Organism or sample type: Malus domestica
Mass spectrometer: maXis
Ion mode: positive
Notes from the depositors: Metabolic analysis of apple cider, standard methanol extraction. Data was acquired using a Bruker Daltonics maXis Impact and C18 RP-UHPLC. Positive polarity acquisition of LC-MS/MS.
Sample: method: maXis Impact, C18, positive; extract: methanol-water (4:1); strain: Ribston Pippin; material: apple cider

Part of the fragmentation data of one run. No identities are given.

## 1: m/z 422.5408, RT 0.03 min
149.013 | 100,
131.005 | 44,
112.992 | 42,
167.026 | 35

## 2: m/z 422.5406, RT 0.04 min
131.001 | 100,
149.012 | 74,
167.024 | 62,
98.977 | 29,
191.022 | 25,
393.968 | 23,
287.949 | 21,
233.037 | 19

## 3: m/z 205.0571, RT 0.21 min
133.036 | 100,
151.047 | 73,
103.025 | 37,
121.035 | 33,
85.013 | 24,
84.960 | 19,
131.021 | 18,
153.045 | 17,
134.037 | 16,
163.029 | 14,
115.023 | 12,
164.992 | 12,
135.032 | 11,
177.064 | 11,
159.050 | 10,
152.049 | 9,
123.032 | 9,
122.033 | 9

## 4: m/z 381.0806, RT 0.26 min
381.081 | 100,
203.054 | 67,
201.053 | 26,
200.045 | 22,
202.062 | 16,
156.037 | 16,
191.041 | 15,
192.048 | 13,
219.027 | 11,
205.071 | 8,
204.057 | 7,
155.027 | 6,
209.049 | 6,
141.032 | 5,
129.032 | 5,
170.036 | 5,
171.045 | 4,
165.045 | 4

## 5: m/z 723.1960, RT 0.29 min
381.081 | 100,
382.085 | 14,
383.081 | 10

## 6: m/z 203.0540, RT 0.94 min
155.035 | 100,
149.013 | 19,
131.002 | 17,
118.065 | 15,
143.072 | 14,
144.081 | 12,
93.020 | 11,
127.038 | 10,
167.026 | 10,
146.061 | 9,
98.974 | 8,
109.030 | 8,
142.067 | 8,
87.010 | 7,
133.010 | 6,
115.054 | 6,
159.095 | 6,
128.022 | 5

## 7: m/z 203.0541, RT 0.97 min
155.036 | 100,
131.003 | 20,
149.013 | 17,
146.060 | 13,
127.040 | 11,
118.066 | 9,
156.038 | 9,
167.025 | 9,
93.021 | 8,
98.975 | 5,
128.985 | 5,
81.033 | 5,
133.007 | 4,
120.025 | 4

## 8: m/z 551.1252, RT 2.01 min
163.040 | 100,
429.073 | 15,
411.059 | 13,
164.042 | 8,
135.045 | 7,
273.031 | 6,
405.072 | 4

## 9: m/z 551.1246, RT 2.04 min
163.040 | 100,
429.072 | 16,
411.060 | 12,
164.043 | 12,
135.045 | 7,
273.027 | 6,
145.030 | 6,
405.070 | 4

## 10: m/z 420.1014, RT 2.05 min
163.040 | 100,
273.031 | 14,
135.046 | 13,
164.044 | 11,
145.029 | 8,
249.028 | 8,
231.019 | 7,
411.061 | 7,
255.019 | 6,
267.039 | 5,
117.034 | 4

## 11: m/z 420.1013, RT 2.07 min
163.040 | 100,
135.045 | 13,
273.030 | 13,
145.028 | 10,
164.044 | 9,
411.063 | 8,
249.030 | 6,
117.035 | 6,
255.019 | 5,
231.021 | 5

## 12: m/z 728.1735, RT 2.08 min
163.040 | 100,
377.086 | 94,
355.104 | 18,
378.088 | 14,
164.044 | 9,
374.077 | 9,
375.127 | 9,
585.114 | 6

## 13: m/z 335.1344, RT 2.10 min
163.040 | 100,
135.044 | 19,
145.030 | 18,
149.012 | 14,
167.025 | 9,
164.043 | 9,
323.063 | 8,
291.040 | 5,
285.054 | 5,
131.000 | 5,
267.044 | 5,
189.013 | 4

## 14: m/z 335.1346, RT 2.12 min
163.041 | 100,
135.045 | 23,
145.030 | 14,
117.035 | 12,
149.014 | 12,
113.024 | 12,
167.026 | 11,
291.041 | 10,
85.028 | 9,
273.030 | 7,
131.002 | 7,
323.070 | 6,
141.021 | 6,
164.042 | 6,
159.101 | 5,
159.032 | 5,
305.057 | 5,
285.045 | 5

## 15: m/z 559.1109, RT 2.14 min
163.040 | 100,
377.085 | 27,
409.023 | 14,
164.044 | 7,
378.086 | 5,
145.031 | 4,
378.992 | 4

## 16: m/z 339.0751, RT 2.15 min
163.040 | 100,
135.045 | 22,
273.031 | 19,
237.030 | 16,
145.027 | 12,
255.024 | 9,
219.022 | 9,
291.045 | 9,
124.992 | 8,
164.985 | 8,
164.045 | 7,
201.005 | 7,
117.035 | 7,
203.021 | 7,
249.033 | 6,
229.038 | 6,
213.008 | 6,
215.023 | 6

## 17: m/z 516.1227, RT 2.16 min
163.040 | 100,
429.072 | 18,
411.060 | 14,
273.030 | 12,
164.044 | 11,
145.030 | 7,
393.059 | 6,
135.044 | 6,
249.030 | 6,
231.019 | 5

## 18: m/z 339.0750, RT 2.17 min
163.040 | 100,
273.033 | 24,
135.045 | 17,
237.032 | 16,
255.019 | 15,
145.030 | 15,
249.026 | 9,
219.019 | 8,
237.008 | 8,
203.024 | 7,
164.044 | 7,
213.008 | 7,
143.002 | 6,
179.023 | 6,
206.992 | 6,
215.024 | 5,
167.027 | 5,
197.012 | 5

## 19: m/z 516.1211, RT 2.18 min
163.040 | 100,
429.070 | 17,
273.029 | 10,
411.062 | 9,
164.042 | 8,
249.028 | 8,
135.044 | 8,
393.051 | 8,
231.017 | 6,
255.021 | 5,
341.056 | 4

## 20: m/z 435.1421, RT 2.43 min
303.088 | 100,
151.040 | 93,
147.046 | 42,
123.044 | 24,
257.131 | 22,
433.175 | 22,
304.090 | 18,
193.051 | 16,
203.034 | 14,
181.052 | 12,
207.066 | 12,
165.058 | 10,
163.038 | 9,
389.177 | 9,
285.075 | 9,
347.172 | 8,
85.029 | 8,
265.039 | 8

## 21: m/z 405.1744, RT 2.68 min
405.175 | 100,
147.045 | 21,
119.051 | 5,
148.048 | 5,
151.039 | 4,
139.039 | 4,
257.036 | 3,
307.107 | 3,
91.054 | 3,
273.131 | 3,
249.031 | 2,
189.007 | 2,
239.023 | 2,
152.043 | 2,
395.065 | 2,
123.045 | 2,
209.043 | 2,
251.055 | 1

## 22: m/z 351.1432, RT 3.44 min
331.050 | 100,
349.062 | 93,
107.050 | 55,
313.039 | 24,
238.051 | 21,
175.035 | 18,
243.019 | 18,
225.009 | 16,
261.031 | 15,
351.146 | 12,
275.091 | 12,
189.006 | 11,
332.056 | 10,
169.050 | 10,
201.009 | 9,
170.997 | 8,
97.029 | 8,
128.988 | 6

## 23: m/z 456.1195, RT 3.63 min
349.060 | 100,
331.050 | 93,
313.040 | 24,
332.054 | 20,
107.049 | 19,
350.065 | 15,
169.050 | 12,
275.091 | 9,
247.057 | 9,
238.051 | 8,
127.039 | 8,
85.028 | 7,
373.058 | 5,
453.174 | 5,
291.160 | 5,
97.029 | 5,
297.078 | 5,
145.050 | 4

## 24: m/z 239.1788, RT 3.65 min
221.107 | 100,
193.076 | 86,
203.097 | 67,
175.066 | 53,
207.091 | 34,
120.063 | 33,
157.054 | 28,
111.058 | 28,
219.091 | 24,
189.081 | 24,
129.068 | 21,
161.050 | 20,
185.086 | 20,
69.069 | 15,
201.081 | 12,
171.070 | 11,
184.123 | 10,
143.037 | 10

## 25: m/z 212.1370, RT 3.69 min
149.013 | 100,
131.002 | 55,
167.025 | 36,
93.021 | 36,
148.075 | 28,
84.017 | 14,
193.077 | 9,
100.993 | 9,
86.980 | 8,
98.977 | 7,
189.079 | 7,
99.019 | 7,
120.069 | 6,
102.052 | 6,
112.993 | 6

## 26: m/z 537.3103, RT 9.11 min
537.311 | 100,
203.057 | 14,
365.113 | 7,
205.070 | 5

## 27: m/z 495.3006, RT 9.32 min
495.300 | 100,
365.105 | 3

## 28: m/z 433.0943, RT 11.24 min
365.107 | 100,
184.981 | 50,
203.053 | 44,
185.044 | 12,
90.977 | 12,
132.986 | 10,
366.108 | 10,
193.008 | 9,
311.297 | 8,
158.965 | 7,
135.004 | 6,
431.221 | 6,
203.015 | 6,
252.976 | 5

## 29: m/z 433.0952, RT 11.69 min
365.106 | 100,
184.982 | 66,
203.055 | 49,
90.977 | 15,
158.966 | 14,
185.042 | 13,
366.110 | 10,
252.969 | 10,
129.989 | 9,
311.300 | 7,
132.986 | 6,
296.995 | 5

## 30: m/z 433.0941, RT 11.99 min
365.107 | 100,
184.981 | 56,
203.056 | 48,
158.965 | 23,
185.043 | 20,
90.977 | 16,
366.111 | 12,
252.967 | 12,
204.057 | 10,
135.001 | 5

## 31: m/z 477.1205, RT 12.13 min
135.003 | 100,
365.107 | 57,
203.053 | 16,
185.043 | 11,
366.114 | 9,
270.981 | 8,
90.974 | 6,
275.932 | 5,
158.966 | 5,
226.954 | 4

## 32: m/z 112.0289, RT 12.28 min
93.020 | 100,
99.949 | 92,
90.948 | 85,
59.930 | 78,
101.950 | 76,
97.008 | 73,
57.934 | 66,
84.017 | 58,
82.982 | 56,
108.959 | 56,
107.014 | 55,
72.936 | 49,
103.948 | 48,
56.967 | 47,
102.954 | 34

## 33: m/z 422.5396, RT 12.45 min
149.013 | 100,
131.003 | 56,
167.023 | 56,
291.929 | 19,
278.916 | 15,
98.976 | 15,
247.903 | 15,
179.880 | 14,
112.990 | 13,
311.958 | 13

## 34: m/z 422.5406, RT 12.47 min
149.013 | 100,
167.025 | 85,
131.003 | 62,
112.992 | 36,
247.907 | 21,
206.907 | 20,
244.903 | 18,
329.958 | 17,
245.943 | 16,
254.887 | 16,
215.900 | 15
